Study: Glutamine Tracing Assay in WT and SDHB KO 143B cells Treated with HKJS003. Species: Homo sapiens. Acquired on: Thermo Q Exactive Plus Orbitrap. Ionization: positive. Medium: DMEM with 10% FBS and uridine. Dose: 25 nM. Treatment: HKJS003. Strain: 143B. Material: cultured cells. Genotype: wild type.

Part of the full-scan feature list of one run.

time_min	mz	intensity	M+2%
4.64	220.206	3.0e4	-
4.64	164.144	2.7e4	-
4.66	115.087	1.1e5	-
4.66	105.045	8.7e4	-
4.66	172.097	6.6e4	-
4.66	114.061	6.4e4	-
4.66	96.056	3.2e4	-
4.66	375.098	3.1e4	-
4.68	114.062	9.7e4	-
4.68	138.066	6.4e4	-
4.68	354.120	5.1e4	-
4.68	168.123	4.2e4	-
4.68	355.159	3.8e4	-
4.68	192.102	3.2e4	-
4.68	123.092	3.1e4	-
4.68	133.079	3.0e4	-
4.71	245.150	2.4e4	-
4.73	114.062	1.8e5	-
4.73	175.087	1.4e5	-
4.73	142.159	1.2e5	-
4.73	366.152	4.3e4	-
4.73	163.098	4.2e4	-
4.73	183.149	3.5e4	-
4.73	476.307	3.4e4	-
4.73	198.113	3.3e4	-
4.73	269.248	3.3e4	-
4.73	177.075	2.9e4	-
4.76	171.076	1.8e5	-
4.76	152.022	1.4e5	-
4.76	291.049	5.6e4	-
4.76	124.041	5.6e4	-
4.76	119.086	5.3e4	-
4.76	126.055	3.8e4	-
4.76	393.298	3.3e4	-
4.76	117.066	2.9e4	-
4.76	168.113	2.9e4	-
4.78	115.064	2.5e5	-
4.78	120.101	6.2e4	-
4.78	155.093	3.9e4	-
4.78	82.066	3.1e4	-
4.80	325.154	1.6e5	-
4.80	99.056	1.2e5	-
4.80	275.075	1.1e5	-
4.80	227.164	4.9e4	-
4.80	226.082	4.4e4	-
4.80	132.066	4.1e4	-
4.80	634.453	3.9e4	-
4.83	237.087	2.3e5	-
4.83	215.139	1.7e5	-
4.83	146.081	1.5e5	-
4.83	221.149	6.2e4	-
4.83	142.098	4.3e4	-
4.83	84.064	3.3e4	-
4.83	178.159	3.3e4	-
4.83	175.090	3.2e4	-
4.83	200.165	3.1e4	-
4.85	91.055	3.3e5	-
4.85	166.101	1.4e5	-
4.85	120.089	1.0e5	-
4.85	119.073	1.0e5	-
4.85	166.069	7.3e4	-
4.85	760.220	6.9e4	-
4.85	377.326	5.8e4	-
4.85	788.613	5.2e4	-
4.85	228.196	4.4e4	-
4.85	483.409	3.8e4	-
4.85	150.078	3.7e4	-
4.88	178.087	1.5e5	-
4.88	454.120	1.4e5	-
4.88	89.055	1.4e5	-
4.88	397.111	1.3e5	-
4.88	226.024	1.2e5	-
4.88	105.070	9.9e4	-
4.88	761.588	8.7e4	-
4.88	298.115	7.9e4	-
4.88	227.139	7.3e4	-
4.88	261.121	7.1e4	-
4.88	304.059	6.2e4	-
4.88	132.081	6.1e4	-
4.88	383.218	5.9e4	-
4.88	172.076	5.9e4	-
4.88	732.553	5.5e4	-
4.88	445.165	5.1e4	-
4.88	213.094	4.9e4	-
4.88	527.435	4.4e4	-
4.88	275.103	4.4e4	-
4.88	113.060	4.4e4	-
4.88	215.158	4.1e4	-
4.88	409.067	3.8e4	-
4.88	163.076	3.7e4	-
4.88	439.382	3.7e4	-
4.88	106.066	3.4e4	-
4.88	251.185	3.2e4	-
4.90	188.068	3.2e5	-
4.90	148.076	1.4e5	-
4.90	746.605	1.1e5	-
4.90	267.059	1.0e5	-
4.90	102.047	1.0e5	-
4.90	404.218	8.0e4	-
4.90	204.042	8.0e4	-
